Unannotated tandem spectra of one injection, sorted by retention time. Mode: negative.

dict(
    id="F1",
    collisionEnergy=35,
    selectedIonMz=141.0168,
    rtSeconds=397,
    mz_values=[59.014],
    intensity_values=[100]
)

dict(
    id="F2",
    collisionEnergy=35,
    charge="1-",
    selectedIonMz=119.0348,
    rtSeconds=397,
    mz_values=[59.014],
    intensity_values=[100]
)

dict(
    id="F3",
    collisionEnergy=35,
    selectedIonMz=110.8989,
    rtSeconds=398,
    mz_values=[92.619, 85.040, 84.550, 79.944],
    intensity_values=[86, 91, 88, 100]
)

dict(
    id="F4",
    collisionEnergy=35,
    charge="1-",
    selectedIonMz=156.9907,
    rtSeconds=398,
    mz_values=[59.014],
    intensity_values=[100]
)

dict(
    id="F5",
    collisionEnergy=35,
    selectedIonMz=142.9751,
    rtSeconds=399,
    mz_values=[59.014],
    intensity_values=[100]
)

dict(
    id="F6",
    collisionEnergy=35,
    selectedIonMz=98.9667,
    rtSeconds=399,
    mz_values=[97.365, 87.341, 80.963, 62.204, 60.993, 59.013, 52.319, 51.697, 51.237],
    intensity_values=[20, 19, 21, 21, 100, 25, 16, 19, 19]
)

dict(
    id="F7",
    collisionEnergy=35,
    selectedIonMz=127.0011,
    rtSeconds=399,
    mz_values=[78.811, 74.827, 67.910, 65.096, 59.447, 59.014, 58.800, 58.501, 56.421, 55.772, 54.497, 50.464],
    intensity_values=[10, 10, 8, 8, 9, 100, 10, 9, 8, 9, 8, 8]
)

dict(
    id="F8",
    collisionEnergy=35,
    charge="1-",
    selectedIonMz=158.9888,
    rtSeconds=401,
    mz_values=[61.018, 59.014],
    intensity_values=[6, 100]
)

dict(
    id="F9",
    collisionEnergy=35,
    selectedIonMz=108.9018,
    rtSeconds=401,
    mz_values=[72.991, 58.809, 57.713, 55.232, 52.120],
    intensity_values=[98, 100, 92, 92, 97]
)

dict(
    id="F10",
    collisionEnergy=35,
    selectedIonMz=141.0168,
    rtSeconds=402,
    mz_values=[59.014],
    intensity_values=[100]
)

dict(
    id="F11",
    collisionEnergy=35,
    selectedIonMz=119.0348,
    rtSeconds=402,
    mz_values=[59.014],
    intensity_values=[100]
)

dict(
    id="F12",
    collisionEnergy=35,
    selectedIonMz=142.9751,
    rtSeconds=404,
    mz_values=[80.916, 59.014],
    intensity_values=[6, 100]
)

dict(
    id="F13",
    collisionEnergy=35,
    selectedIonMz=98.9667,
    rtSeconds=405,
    mz_values=[88.690, 80.963, 61.553, 60.993, 59.013],
    intensity_values=[15, 23, 18, 100, 31]
)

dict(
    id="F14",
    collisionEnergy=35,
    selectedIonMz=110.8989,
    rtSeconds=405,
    mz_values=[101.788, 89.622, 69.290, 65.877, 52.887],
    intensity_values=[98, 81, 90, 94, 100]
)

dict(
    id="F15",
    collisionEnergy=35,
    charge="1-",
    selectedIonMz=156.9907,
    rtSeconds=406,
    mz_values=[59.014],
    intensity_values=[100]
)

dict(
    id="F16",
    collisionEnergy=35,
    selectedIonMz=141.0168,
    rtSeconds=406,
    mz_values=[59.014],
    intensity_values=[100]
)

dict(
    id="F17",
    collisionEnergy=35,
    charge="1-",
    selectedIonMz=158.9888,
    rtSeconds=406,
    mz_values=[61.018, 59.014],
    intensity_values=[6, 100]
)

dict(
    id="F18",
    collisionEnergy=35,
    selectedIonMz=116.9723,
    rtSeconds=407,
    mz_values=[99.925, 73.029, 59.013],
    intensity_values=[100, 85, 62]
)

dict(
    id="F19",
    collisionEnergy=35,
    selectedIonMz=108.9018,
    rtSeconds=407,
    mz_values=[95.745, 83.628, 62.575, 60.581, 56.118],
    intensity_values=[90, 100, 86, 100, 75]
)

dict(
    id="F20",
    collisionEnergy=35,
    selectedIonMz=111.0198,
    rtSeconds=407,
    mz_values=[111.020, 84.307, 73.990, 73.185, 69.266, 64.653, 60.273, 58.224],
    intensity_values=[100, 35, 46, 43, 37, 42, 32, 48]
)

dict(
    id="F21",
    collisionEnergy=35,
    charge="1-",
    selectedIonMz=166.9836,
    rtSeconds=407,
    mz_values=[166.984, 148.973, 138.952, 89.989, 85.092, 69.081],
    intensity_values=[77, 89, 100, 44, 60, 45]
)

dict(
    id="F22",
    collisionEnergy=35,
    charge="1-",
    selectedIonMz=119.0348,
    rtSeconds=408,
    mz_values=[59.014],
    intensity_values=[100]
)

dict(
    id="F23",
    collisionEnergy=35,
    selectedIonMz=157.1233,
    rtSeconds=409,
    mz_values=[59.014],
    intensity_values=[100]
)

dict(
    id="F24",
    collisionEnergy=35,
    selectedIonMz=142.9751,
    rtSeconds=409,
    mz_values=[80.916, 59.014],
    intensity_values=[4, 100]
)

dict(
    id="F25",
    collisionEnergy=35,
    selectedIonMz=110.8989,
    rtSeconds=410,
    mz_values=[106.582, 93.515, 78.275, 77.385],
    intensity_values=[98, 100, 90, 85]
)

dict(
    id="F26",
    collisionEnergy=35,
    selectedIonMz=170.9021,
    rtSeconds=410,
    mz_values=[105.091, 96.969, 78.959],
    intensity_values=[6, 29, 100]
)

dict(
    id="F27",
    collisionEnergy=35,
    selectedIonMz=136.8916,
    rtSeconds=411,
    mz_values=[136.891, 110.940, 99.925, 93.034],
    intensity_values=[100, 24, 38, 54]
)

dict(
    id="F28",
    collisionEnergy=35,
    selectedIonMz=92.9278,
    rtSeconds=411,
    mz_values=[65.014, 59.013, 57.988, 50.005],
    intensity_values=[100, 65, 30, 33]
)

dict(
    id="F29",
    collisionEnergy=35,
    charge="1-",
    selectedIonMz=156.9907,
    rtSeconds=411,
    mz_values=[59.014],
    intensity_values=[100]
)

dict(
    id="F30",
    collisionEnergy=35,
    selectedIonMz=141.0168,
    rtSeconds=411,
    mz_values=[59.014],
    intensity_values=[100]
)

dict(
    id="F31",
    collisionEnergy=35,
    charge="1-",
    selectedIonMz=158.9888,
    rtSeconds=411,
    mz_values=[61.018, 59.014],
    intensity_values=[5, 100]
)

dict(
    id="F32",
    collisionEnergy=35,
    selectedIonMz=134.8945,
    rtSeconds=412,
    mz_values=[134.894, 121.070, 99.925, 59.013],
    intensity_values=[100, 11, 33, 30]
)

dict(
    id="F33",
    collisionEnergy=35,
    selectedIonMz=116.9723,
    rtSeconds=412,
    mz_values=[99.925, 73.029, 59.013],
    intensity_values=[82, 89, 100]
)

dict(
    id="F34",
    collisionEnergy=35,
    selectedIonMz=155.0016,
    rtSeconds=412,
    mz_values=[59.014],
    intensity_values=[100]
)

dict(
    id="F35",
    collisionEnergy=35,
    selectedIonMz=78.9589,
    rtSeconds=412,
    mz_values=[78.959, 73.923, 69.335],
    intensity_values=[100, 23, 21]
)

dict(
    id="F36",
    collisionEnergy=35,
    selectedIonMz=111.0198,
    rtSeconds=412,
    mz_values=[111.020, 97.241, 90.850, 64.896],
    intensity_values=[100, 74, 67, 71]
)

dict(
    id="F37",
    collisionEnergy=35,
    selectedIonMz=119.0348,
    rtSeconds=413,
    mz_values=[59.014],
    intensity_values=[100]
)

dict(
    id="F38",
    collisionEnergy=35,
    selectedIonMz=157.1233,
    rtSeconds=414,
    mz_values=[59.014],
    intensity_values=[100]
)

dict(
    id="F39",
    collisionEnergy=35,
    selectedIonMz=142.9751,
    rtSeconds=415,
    mz_values=[59.014],
    intensity_values=[100]
)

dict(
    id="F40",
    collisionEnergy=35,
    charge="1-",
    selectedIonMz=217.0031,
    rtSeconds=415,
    mz_values=[184.401, 174.992, 100.194, 87.550, 74.131, 70.702, 63.232, 59.013],
    intensity_values=[8, 27, 8, 8, 10, 8, 8, 100]
)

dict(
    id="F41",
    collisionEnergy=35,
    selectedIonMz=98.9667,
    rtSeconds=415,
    mz_values=[88.656, 65.299, 60.993, 59.013, 55.317],
    intensity_values=[23, 19, 100, 35, 20]
)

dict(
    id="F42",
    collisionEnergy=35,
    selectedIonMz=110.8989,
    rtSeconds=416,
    mz_values=[67.112, 65.998],
    intensity_values=[97, 100]
)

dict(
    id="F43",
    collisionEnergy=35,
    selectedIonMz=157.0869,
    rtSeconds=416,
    mz_values=[59.014],
    intensity_values=[100]
)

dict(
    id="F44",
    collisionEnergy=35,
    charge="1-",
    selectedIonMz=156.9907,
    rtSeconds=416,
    mz_values=[59.014],
    intensity_values=[100]
)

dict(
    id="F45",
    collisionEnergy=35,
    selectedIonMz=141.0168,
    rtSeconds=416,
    mz_values=[59.014],
    intensity_values=[100]
)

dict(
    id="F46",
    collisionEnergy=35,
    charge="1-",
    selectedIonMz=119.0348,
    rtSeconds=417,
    mz_values=[59.014],
    intensity_values=[100]
)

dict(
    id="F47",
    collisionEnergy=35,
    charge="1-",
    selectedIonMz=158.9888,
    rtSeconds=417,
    mz_values=[61.018, 59.014],
    intensity_values=[4, 100]
)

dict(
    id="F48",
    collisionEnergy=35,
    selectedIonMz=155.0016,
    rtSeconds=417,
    mz_values=[59.014],
    intensity_values=[100]
)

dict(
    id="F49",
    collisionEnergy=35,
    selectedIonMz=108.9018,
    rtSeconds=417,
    mz_values=[93.317, 88.853, 87.951, 84.808, 74.355, 63.327, 62.726, 59.039, 56.252],
    intensity_values=[86, 96, 93, 100, 88, 92, 80, 76, 84]
)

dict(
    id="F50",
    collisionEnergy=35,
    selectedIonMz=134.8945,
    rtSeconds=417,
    mz_values=[134.894, 107.036, 99.925, 64.959, 59.013],
    intensity_values=[100, 15, 32, 12, 42]
)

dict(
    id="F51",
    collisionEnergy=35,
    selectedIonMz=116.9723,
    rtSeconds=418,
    mz_values=[99.925, 73.029, 59.013],
    intensity_values=[53, 43, 100]
)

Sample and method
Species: Vibrio cholerae
Mass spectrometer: Thermo Fusion Orbitrap
Material: bacterial cells
Genotype: wild type
Strain: N16961 background
Method: hilic neg
Run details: sample source: Bacterial origin
Dataset: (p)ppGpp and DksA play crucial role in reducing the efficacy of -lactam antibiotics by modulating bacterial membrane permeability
